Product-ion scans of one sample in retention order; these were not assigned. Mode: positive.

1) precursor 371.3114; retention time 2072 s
m/z 195.0331|100.0 111.0426|54.4 129.0528|52.2 101.0584|25.7 116.9664|21.1 268.9461|8.9 285.0052|7.9 310.9921|7.9 147.0628|7.8 355.0647|6.2 329.0021|4.6 192.8951|2.7 159.0125|2.3 118.9815|2.2

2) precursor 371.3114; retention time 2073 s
m/z 259.1066|100.0 241.0714|26.9 128.9599|22.4 146.9617|19.9 355.0455|16.5 328.9619|5.3 111.0030|3.2 353.1242|3.0

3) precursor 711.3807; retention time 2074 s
m/z 653.2339|100.0 693.3420|33.4 694.5352|22.0 613.5709|19.1 676.4708|15.6 679.8710|14.0 447.4214|12.5 667.3972|12.4 654.1422|12.0 591.4895|12.0 497.0752|10.3 651.6719|10.2 692.5098|9.6 626.4382|8.8

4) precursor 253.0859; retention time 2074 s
m/z 168.9818|100.0 229.9204|77.5 108.9252|47.5 195.0333|44.0 116.9666|38.0 239.9153|20.2 193.0001|19.9 132.9611|18.3 211.0280|14.2 150.9540|12.6 126.9352|11.5 235.2025|10.2 109.0994|7.9 95.0842|6.2

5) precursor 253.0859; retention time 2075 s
m/z 194.9825|100.0 235.1203|81.7 210.9950|74.2 193.0580|43.3 207.1541|10.9 217.2211|8.2 197.1490|7.0 176.9887|5.6 168.9553|4.8 165.1349|4.5 99.0609|4.4 225.2659|4.2 236.2018|4.0 113.0643|3.5

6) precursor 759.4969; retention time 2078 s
m/z 219.0988|100.0 742.4773|78.8 184.0023|51.0 741.6443|20.8 605.5519|16.4 281.0717|12.7 686.5168|10.7 429.1376|9.8 282.1179|9.7 503.2128|9.3 504.1956|9.1 177.0316|8.9 520.3793|8.5 674.4255|8.1

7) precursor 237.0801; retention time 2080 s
m/z 195.0333|100.0 116.9665|77.0 134.9768|10.1 237.0801|7.6 152.9871|2.8

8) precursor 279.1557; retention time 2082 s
m/z 204.9909|100.0 261.3047|37.0 167.0712|18.5 149.0336|16.9 262.0492|7.0 243.1471|4.2 127.1173|3.4 165.1995|3.4 219.1338|2.7 145.0839|2.5 251.9915|2.3

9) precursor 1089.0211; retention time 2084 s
m/z 1001.4828|100.0 945.1559|83.4 1070.8892|61.2 879.6172|32.5 1071.6194|32.0 789.1772|31.9 1025.9592|30.0 813.3898|29.9 443.6701|28.7 1015.5730|28.0 695.3868|27.0 1060.8788|26.5 1057.4370|24.8 999.5510|22.3

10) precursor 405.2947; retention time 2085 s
m/z 149.0211|100.0 229.9203|17.8 365.8922|10.9 239.9167|5.7 109.1000|5.2 346.8180|5.1 95.0840|4.5 227.9215|4.4 366.3421|4.2 360.2804|3.8 106.8601|3.7 122.0631|3.7 312.7986|3.5 125.9530|3.4

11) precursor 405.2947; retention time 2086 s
m/z 261.1558|100.0 387.2005|99.0 275.0923|87.7 113.0822|84.2 127.1516|75.0 293.1791|62.9 279.0713|54.6 85.0002|28.5 149.0386|25.7 265.2097|19.3 247.1472|18.2 289.1133|17.5 363.3773|17.5 388.4166|16.7

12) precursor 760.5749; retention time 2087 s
m/z 183.9983|100.0 576.5295|15.1 185.0748|14.0 743.5072|11.7 744.6329|10.4 676.2887|9.9 753.0964|5.1 219.1660|5.1 282.0785|4.3 717.4133|4.2 523.3234|3.8 620.7142|3.8 688.4423|3.3 663.6754|3.3

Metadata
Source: Homo sapiens
Acquired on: LTQ Orbitrap Velos
Material: cultured lung cells, lipid extract
Extract: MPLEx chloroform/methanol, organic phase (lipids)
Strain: Calu-3
Time: 12 h
Treatment: pandemic H1N1 influenza virus (Cal04)
Method: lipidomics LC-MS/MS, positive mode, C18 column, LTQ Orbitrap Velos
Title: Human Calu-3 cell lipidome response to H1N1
